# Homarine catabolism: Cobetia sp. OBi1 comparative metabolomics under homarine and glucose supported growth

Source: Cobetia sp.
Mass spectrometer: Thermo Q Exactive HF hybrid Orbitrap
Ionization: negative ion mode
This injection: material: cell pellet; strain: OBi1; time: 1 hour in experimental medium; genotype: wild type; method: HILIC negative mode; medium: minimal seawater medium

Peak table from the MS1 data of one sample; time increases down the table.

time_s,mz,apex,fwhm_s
436,119.060,3.7e4,11
436,198.078,3.4e4,22
437,61.998,1.1e5,14
438,408.839,3.9e4,17
438,211.277,3.7e4,10
439,339.013,5.6e4,14
440,156.996,3.4e4,16
440,276.864,3.0e4,11
441,171.067,1.0e5,4
441,146.071,4.6e4,38
442,71.013,1.7e5,57
443,334.856,3.7e4,13
443,281.249,3.6e4,15
443,110.024,3.4e4,6
444,61.036,5.2e4,7
444,258.783,3.1e4,12
445,230.970,1.8e5,17
445,184.085,1.6e5,14
445,410.837,4.9e4,14
446,340.847,4.1e4,10
447,434.835,3.9e4,12
448,61.116,1.2e5,8
448,122.084,7.4e4,16
449,134.071,3.5e4,4
449,135.067,3.4e4,8
449,116.024,3.3e4,6
450,149.046,4.5e4,8
450,173.083,3.3e4,8
450,195.051,3.1e4,20
451,61.001,2.3e5,7
451,61.017,1.5e5,6
451,167.057,1.0e5,131
451,138.066,7.7e4,20
451,108.056,3.9e4,7
452,228.971,1.9e5,20
452,203.082,1.4e5,21
453,394.817,4.9e4,45
453,93.018,3.4e4,18
455,185.021,8.6e4,19
455,158.016,3.7e4,8
